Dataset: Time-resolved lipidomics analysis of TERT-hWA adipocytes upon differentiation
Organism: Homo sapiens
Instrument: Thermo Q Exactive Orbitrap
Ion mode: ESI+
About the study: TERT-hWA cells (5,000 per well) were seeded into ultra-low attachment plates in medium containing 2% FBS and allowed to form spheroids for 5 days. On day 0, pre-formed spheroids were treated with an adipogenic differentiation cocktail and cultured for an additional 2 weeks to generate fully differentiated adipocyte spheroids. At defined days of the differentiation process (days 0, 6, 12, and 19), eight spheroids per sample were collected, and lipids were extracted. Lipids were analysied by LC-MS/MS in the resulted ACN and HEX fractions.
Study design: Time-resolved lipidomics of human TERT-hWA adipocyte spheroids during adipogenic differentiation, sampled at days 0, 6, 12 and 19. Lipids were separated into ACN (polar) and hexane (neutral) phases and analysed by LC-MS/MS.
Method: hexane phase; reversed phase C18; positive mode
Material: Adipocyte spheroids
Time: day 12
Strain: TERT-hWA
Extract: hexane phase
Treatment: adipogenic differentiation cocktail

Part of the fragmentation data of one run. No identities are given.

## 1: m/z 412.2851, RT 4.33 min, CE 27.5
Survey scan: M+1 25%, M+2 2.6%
57.071(13)
59.027(13)
74.988(14)
80.949(84)
82.946(61)
90.977(82)
97.007(46)
126.846(14)
150.933(14)
158.965(33)
164.921(17)
210.801(16)
216.769(11)
216.923(33)
217.873(13)
218.920(35)
224.920(12)
228.098(14)
274.237(13)
287.174(12)
300.756(14)
328.082(37)
349.217(35)
367.227(100)
370.130(17)
371.163(18)

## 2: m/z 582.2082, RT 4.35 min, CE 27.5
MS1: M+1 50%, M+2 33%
55.026(33)
89.086(42)
89.906(35)
94.992(33)
97.008(100)
109.979(40)
117.873(36)
206.907(34)
248.974(35)
336.259(39)
491.425(41)
505.305(51)

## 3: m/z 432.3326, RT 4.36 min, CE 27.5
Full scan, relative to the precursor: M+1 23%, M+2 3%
73.883(9)
74.001(8)
80.948(19)
82.038(8)
82.946(21)
89.060(25)
90.977(100)
93.039(8)
97.007(31)
133.086(12)
141.952(9)
145.153(9)
158.964(40)
164.921(31)
169.130(9)
215.142(9)
226.953(12)
269.883(10)
283.798(11)
298.095(10)
306.853(54)

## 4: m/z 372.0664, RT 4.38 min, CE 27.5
58.031(19)
82.946(55)
90.977(59)
91.058(32)
97.008(100)
98.985(56)
107.967(26)
157.910(19)
170.962(18)
174.992(57)
179.890(24)
217.911(21)
275.204(19)
327.079(35)

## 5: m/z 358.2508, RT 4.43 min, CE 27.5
90.977(15)
91.055(88)
97.007(41)
149.024(41)
164.921(100)
167.034(9)
193.051(11)
215.083(51)
222.879(71)
232.908(10)
235.903(9)
271.146(10)
275.141(27)
301.170(14)

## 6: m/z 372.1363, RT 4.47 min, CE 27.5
80.949(33)
82.946(28)
90.110(20)
90.977(59)
91.058(36)
97.005(25)
97.008(54)
98.985(100)
107.967(30)
113.126(20)
157.954(21)
164.921(26)
174.993(54)
327.078(23)

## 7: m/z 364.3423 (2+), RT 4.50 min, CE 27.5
57.071(14)
66.582(11)
66.584(12)
71.086(8)
73.029(6)
80.949(7)
82.946(4)
85.102(9)
89.060(66)
90.977(27)
97.006(4)
97.008(6)
107.071(8)
132.861(4)
133.086(19)
149.024(6)
149.118(7)
151.097(100)
158.965(3)
164.921(6)
180.895(5)
251.048(5)
306.852(29)
346.558(5)
356.102(4)
412.030(3)
561.727(4)
649.226(4)

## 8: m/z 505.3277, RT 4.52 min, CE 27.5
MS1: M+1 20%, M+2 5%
68.053(9)
80.949(15)
83.928(9)
88.983(8)
90.977(20)
97.007(16)
97.009(11)
132.123(10)
158.965(12)
164.921(29)
182.077(10)
199.831(9)
216.923(17)
226.953(12)
232.908(46)
275.220(8)
300.896(26)
347.141(13)
348.146(11)
349.782(10)
403.205(17)
404.208(100)
460.270(41)

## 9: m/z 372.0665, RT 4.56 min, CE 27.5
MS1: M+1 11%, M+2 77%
60.082(32)
63.048(30)
82.946(40)
90.977(55)
91.969(31)
97.006(100)
97.009(51)
98.110(35)
98.985(97)
100.923(32)
129.055(29)
132.036(35)
145.113(36)
150.883(34)
174.993(48)
207.097(33)
229.216(30)
251.001(67)
269.267(33)
327.078(69)

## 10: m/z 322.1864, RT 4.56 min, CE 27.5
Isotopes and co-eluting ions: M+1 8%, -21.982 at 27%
56.073(20)
80.948(55)
97.006(100)
107.967(26)
128.954(26)
157.050(43)
187.097(51)

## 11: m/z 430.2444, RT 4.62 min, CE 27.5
66.054(100)
80.949(32)
82.891(7)
82.946(19)
90.977(63)
97.007(31)
107.967(16)
150.907(8)
158.964(62)
164.921(15)
168.854(8)
197.162(8)
226.952(23)
292.860(8)
311.295(60)
317.863(10)
339.344(20)
412.274(9)

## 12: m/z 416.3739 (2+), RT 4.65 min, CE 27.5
61.619(6)
65.867(100)
72.994(7)
75.921(7)
80.948(9)
83.594(6)
89.226(7)
90.977(13)
96.922(8)
97.007(37)
129.055(10)
164.921(40)
220.935(16)
222.870(8)
222.879(38)
232.411(8)
232.897(8)
232.908(22)
254.154(7)
280.839(11)
283.135(7)
284.134(7)
377.379(8)
491.807(8)
517.700(8)
728.458(9)

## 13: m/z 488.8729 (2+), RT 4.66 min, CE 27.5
72.537(5)
75.284(4)
76.141(5)
80.949(43)
82.596(5)
89.135(4)
90.977(48)
97.008(20)
108.511(5)
115.701(4)
158.965(49)
161.268(5)
164.921(7)
174.910(5)
175.224(5)
179.067(5)
198.957(5)
216.923(98)
226.952(100)
238.029(5)
283.633(5)
365.372(5)
822.698(6)

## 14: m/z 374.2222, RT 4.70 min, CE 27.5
80.949(3)
90.977(5)
97.007(5)
98.985(8)
131.953(3)
164.921(5)
174.992(3)
176.989(4)
220.935(3)
232.905(3)
237.995(3)
314.023(3)
374.222(100)

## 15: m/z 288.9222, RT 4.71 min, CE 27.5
57.071(7)
71.086(4)
85.102(3)
89.061(4)
90.977(100)
97.008(6)
98.985(2)
107.071(2)
154.087(3)
220.935(16)

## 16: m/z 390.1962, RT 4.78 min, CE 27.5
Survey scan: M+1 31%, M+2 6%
65.903(100)
80.949(31)
90.977(15)
97.006(12)
97.009(16)
103.931(7)
107.967(8)
166.030(8)
179.169(7)
206.895(15)
207.159(8)
213.863(8)
358.104(8)

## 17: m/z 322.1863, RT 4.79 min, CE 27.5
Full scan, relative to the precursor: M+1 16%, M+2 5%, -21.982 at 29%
80.949(47)
90.977(28)
97.006(100)
97.009(50)
118.894(24)
138.012(25)
151.097(24)
167.951(24)
187.097(73)
213.952(29)
262.308(25)
299.743(28)

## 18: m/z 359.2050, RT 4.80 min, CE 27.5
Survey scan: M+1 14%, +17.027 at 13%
80.949(11)
91.055(9)
96.922(7)
97.006(10)
97.009(7)
122.060(5)
164.921(100)
219.004(5)
222.879(60)
232.908(19)
317.124(6)
343.305(5)
351.840(5)

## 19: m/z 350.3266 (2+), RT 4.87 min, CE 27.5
50.186(4)
57.071(7)
61.317(4)
66.386(33)
71.086(9)
80.949(6)
85.102(9)
89.060(50)
90.977(12)
96.068(4)
97.008(13)
101.399(4)
107.071(6)
130.257(4)
133.086(18)
141.374(4)
149.118(8)
151.097(100)
164.921(32)
167.648(4)
184.204(4)
201.578(4)
224.877(7)
379.392(5)
437.928(5)
505.786(5)
588.200(5)
644.215(5)

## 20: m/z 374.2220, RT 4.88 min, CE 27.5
53.969(6)
55.009(5)
65.099(5)
80.949(14)
90.977(11)
97.007(20)
98.985(20)
164.921(10)
273.285(6)
274.893(6)
289.255(6)
374.222(100)

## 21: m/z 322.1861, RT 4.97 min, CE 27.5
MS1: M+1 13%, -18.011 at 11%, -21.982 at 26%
57.921(16)
80.948(27)
89.060(19)
97.007(100)
128.954(20)
161.081(29)
187.097(50)
261.052(18)

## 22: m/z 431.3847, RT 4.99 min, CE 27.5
52.943(3)
80.949(5)
90.977(100)
95.086(4)
97.005(4)
97.008(8)
117.079(3)
158.964(93)
159.968(6)
226.952(46)
294.878(3)
310.384(4)

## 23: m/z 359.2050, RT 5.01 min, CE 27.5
63.964(5)
80.948(7)
90.977(7)
91.055(8)
96.922(13)
97.008(20)
149.023(8)
164.921(100)
189.065(5)
222.879(49)
231.104(5)
232.908(19)
338.936(5)

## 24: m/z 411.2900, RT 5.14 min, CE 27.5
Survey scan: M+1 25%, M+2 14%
80.949(21)
90.977(10)
97.006(2)
97.009(2)
158.965(5)
206.894(3)
216.923(7)
327.079(12)
355.227(100)
369.127(6)

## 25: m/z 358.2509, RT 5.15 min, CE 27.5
65.908(75)
65.910(31)
74.890(8)
80.949(10)
90.977(12)
91.055(82)
97.009(26)
149.024(36)
164.921(100)
177.151(9)
192.093(10)
197.919(8)
215.084(70)
222.880(49)
275.140(17)
314.863(8)
326.999(11)

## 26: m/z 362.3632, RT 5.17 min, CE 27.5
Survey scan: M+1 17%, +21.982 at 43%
51.062(2)
57.071(4)
59.050(2)
65.942(27)
71.086(4)
80.949(8)
85.102(2)
90.977(100)
97.006(7)
97.010(4)
113.060(2)
129.019(7)
158.964(68)
164.921(9)
180.226(2)
186.084(2)
209.182(2)
226.952(7)
304.201(2)

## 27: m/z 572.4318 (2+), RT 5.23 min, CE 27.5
80.948(7)
89.060(16)
91.065(8)
97.005(12)
97.009(28)
114.832(7)
130.711(6)
133.086(25)
137.879(8)
149.118(7)
164.577(6)
164.921(15)
232.898(13)
232.908(39)
243.289(7)
300.896(49)
365.247(9)
368.883(13)
371.229(8)
397.238(64)
407.257(10)
453.301(70)
509.364(100)
551.965(8)
584.264(8)
679.094(7)
835.712(8)
1053.514(8)

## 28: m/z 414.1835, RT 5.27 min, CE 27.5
80.949(11)
88.113(5)
90.977(10)
95.987(5)
97.005(10)
97.009(14)
102.128(11)
162.148(5)
171.006(19)
172.009(10)
189.016(26)
190.020(20)
192.917(4)
225.222(5)
301.142(50)
302.145(100)
327.078(19)
369.125(6)

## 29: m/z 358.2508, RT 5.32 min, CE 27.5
51.954(11)
90.977(22)
91.055(100)
96.923(23)
97.006(26)
97.009(39)
102.975(11)
115.958(11)
149.024(39)
164.921(96)
209.082(17)
215.083(60)
222.879(38)
232.909(17)
275.141(33)

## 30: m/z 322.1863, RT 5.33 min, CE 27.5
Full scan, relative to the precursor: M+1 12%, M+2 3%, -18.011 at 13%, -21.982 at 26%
59.050(35)
66.061(37)
80.948(69)
97.007(100)
107.968(47)
142.950(45)
143.070(41)
154.970(52)
157.050(47)
164.920(55)
187.097(61)
214.162(37)
299.063(51)
312.660(36)

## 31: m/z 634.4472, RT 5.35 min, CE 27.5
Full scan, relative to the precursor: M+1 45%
90.977(3)
97.009(6)
158.964(3)
226.952(12)
233.154(13)
459.254(8)
461.306(3)
473.306(8)
487.322(3)
515.317(18)
543.342(3)
543.384(100)
571.379(46)

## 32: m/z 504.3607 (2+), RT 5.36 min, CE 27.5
80.949(8)
89.061(8)
96.922(14)
97.008(34)
128.954(6)
133.086(8)
164.921(24)
199.691(6)
205.729(5)
229.857(9)
232.898(11)
232.908(49)
239.992(6)
291.115(11)
300.896(54)
347.178(100)
403.240(59)
407.236(23)
459.302(24)
463.298(25)
519.362(8)
530.277(6)
684.112(6)
709.969(6)
738.512(6)
856.352(7)
884.737(6)
886.351(8)

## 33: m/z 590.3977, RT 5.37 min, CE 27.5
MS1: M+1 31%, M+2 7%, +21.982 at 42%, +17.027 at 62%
54.077(4)
82.875(4)
97.005(5)
97.008(11)
99.906(4)
169.175(5)
231.157(4)
242.006(5)
269.326(4)
292.058(5)
307.110(17)
363.172(100)
404.199(5)
419.235(48)
423.230(18)
433.215(20)
451.052(5)
471.267(5)
475.299(11)
479.292(14)
489.278(40)
505.762(5)
545.339(18)
576.270(5)

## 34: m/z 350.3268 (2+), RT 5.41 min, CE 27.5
57.071(16)
66.414(33)
66.416(8)
67.349(5)
71.086(12)
79.540(6)
80.948(15)
85.102(7)
89.060(56)
90.977(7)
97.008(14)
107.071(10)
109.271(6)
115.399(5)
128.549(5)
133.086(9)
151.097(100)
164.921(22)
166.917(6)
170.087(5)
196.334(5)
219.053(5)
222.880(10)
224.877(14)
249.971(6)
266.772(5)
273.281(5)
615.972(6)

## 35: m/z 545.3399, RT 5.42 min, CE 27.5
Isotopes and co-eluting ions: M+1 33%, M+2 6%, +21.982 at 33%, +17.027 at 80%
57.071(5)
90.977(3)
97.005(3)
97.009(9)
251.047(6)
307.110(35)
363.173(100)
367.167(5)
419.235(21)
423.230(30)
433.215(11)
479.293(7)
489.277(6)

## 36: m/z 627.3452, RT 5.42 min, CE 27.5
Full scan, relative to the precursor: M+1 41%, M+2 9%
97.007(100)
97.009(51)
134.089(46)
218.920(92)
226.952(69)
241.755(42)
438.762(53)
532.265(55)
563.629(53)
579.015(54)
627.345(69)

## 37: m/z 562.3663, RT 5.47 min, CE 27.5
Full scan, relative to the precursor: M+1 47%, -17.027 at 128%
66.011(37)
66.013(100)
87.932(10)
97.006(20)
102.128(23)
185.007(10)
223.087(15)
224.911(11)
232.909(40)
245.304(13)
290.867(22)
300.896(14)
307.109(12)
363.173(72)
391.079(13)
419.236(36)
433.213(18)
463.324(13)
555.087(12)

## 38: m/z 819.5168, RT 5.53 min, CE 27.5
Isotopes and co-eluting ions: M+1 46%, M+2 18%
59.905(10)
96.032(10)
97.007(19)
129.953(10)
130.043(9)
145.000(11)
159.170(10)
233.760(11)
429.241(100)
443.681(11)
497.510(11)
634.677(11)
745.258(11)
791.066(12)
799.542(12)

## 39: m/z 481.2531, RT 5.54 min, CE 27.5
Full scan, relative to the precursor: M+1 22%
80.949(2)
89.060(3)
90.055(2)
90.977(6)
97.008(5)
158.965(2)
171.005(3)
189.016(3)
216.924(2)
301.141(17)
413.267(100)

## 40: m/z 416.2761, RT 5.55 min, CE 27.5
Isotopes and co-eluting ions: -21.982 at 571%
80.949(4)
96.922(4)
97.008(16)
109.103(3)
146.974(4)
164.921(5)
172.009(4)
176.034(3)
190.019(4)
191.021(6)
192.024(4)
302.145(6)
303.148(16)
304.150(19)
416.276(100)

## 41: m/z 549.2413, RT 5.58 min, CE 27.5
80.949(6)
82.946(8)
89.060(11)
90.977(7)
95.954(4)
97.008(12)
123.859(4)
133.086(9)
148.980(4)
158.965(5)
173.127(4)
177.112(4)
191.859(4)
207.157(4)
216.923(10)
226.952(7)
253.810(4)
281.201(4)
301.142(17)
306.956(4)
364.806(4)
390.728(4)
413.267(100)
488.863(4)
494.082(4)
524.078(4)

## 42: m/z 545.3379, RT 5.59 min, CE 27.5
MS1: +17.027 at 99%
57.071(4)
65.949(3)
65.951(12)
97.009(3)
227.047(3)
251.047(6)
307.110(34)
363.173(100)
367.168(7)
377.152(2)
419.235(21)
423.230(30)
433.214(11)
479.294(8)
489.278(6)

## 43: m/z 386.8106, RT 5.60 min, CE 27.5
59.982(34)
74.097(56)
97.006(85)
97.009(100)
170.819(49)
179.161(42)
191.993(37)
209.050(44)
271.791(45)
292.316(40)

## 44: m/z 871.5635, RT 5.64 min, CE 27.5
97.008(5)
189.016(3)
216.922(2)
301.142(12)
413.239(3)
413.267(100)
413.295(4)
454.293(2)
481.285(53)
522.314(2)
541.343(2)

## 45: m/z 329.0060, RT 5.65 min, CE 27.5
97.007(3)
98.985(100)
116.995(3)
159.042(29)
174.992(14)
176.990(5)
235.050(3)

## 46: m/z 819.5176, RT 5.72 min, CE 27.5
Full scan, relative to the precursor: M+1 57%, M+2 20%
65.919(100)
65.921(21)
73.953(9)
89.113(9)
94.877(10)
97.008(43)
103.967(9)
115.871(9)
131.049(9)
222.970(9)
228.003(9)
413.268(10)
428.285(13)
429.239(11)
491.086(10)

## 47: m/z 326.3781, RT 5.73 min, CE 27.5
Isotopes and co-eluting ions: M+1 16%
59.050(2)
66.021(1)
80.949(2)
88.076(1)
97.008(6)
98.985(37)
117.091(1)
155.124(1)
159.042(8)
164.921(1)
174.993(8)
198.767(1)
212.973(1)
251.001(1)
307.266(1)
326.378(100)

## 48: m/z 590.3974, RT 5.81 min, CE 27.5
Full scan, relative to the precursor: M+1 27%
69.969(3)
97.006(12)
307.110(15)
363.172(100)
419.235(54)
423.230(20)
433.215(23)
471.266(3)
475.297(14)
479.293(14)
489.278(36)
531.207(3)
535.354(7)
545.340(20)

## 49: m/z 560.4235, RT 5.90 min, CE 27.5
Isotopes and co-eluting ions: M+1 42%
53.995(2)
59.967(2)
60.082(4)
66.058(6)
66.060(24)
80.949(3)
90.977(3)
97.008(8)
102.000(2)
102.128(100)
124.926(2)
125.034(2)
138.150(2)
160.041(2)
220.935(2)
227.851(2)
229.122(4)
239.101(2)
288.922(8)
357.229(3)
370.407(2)
394.139(3)

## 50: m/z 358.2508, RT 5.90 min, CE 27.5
65.943(100)
65.945(14)
75.069(11)
91.055(74)
96.922(21)
97.007(36)
127.901(11)
149.024(27)
149.165(9)
150.869(10)
164.921(93)
182.150(10)
191.071(13)
213.071(9)
215.084(46)
222.879(57)
232.909(22)
239.170(10)
275.141(26)
276.079(9)
293.890(10)
335.171(9)
340.137(9)
347.247(10)

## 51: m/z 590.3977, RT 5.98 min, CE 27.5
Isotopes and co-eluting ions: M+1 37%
88.922(3)
97.007(13)
177.218(3)
221.813(3)
307.111(14)
348.390(3)
363.172(100)
367.167(4)
383.762(3)
419.235(50)
419.278(3)
423.230(19)
433.215(19)
475.296(15)
479.293(17)
481.226(4)
489.277(28)
513.299(3)
516.529(4)
530.979(3)
535.355(4)
545.341(17)
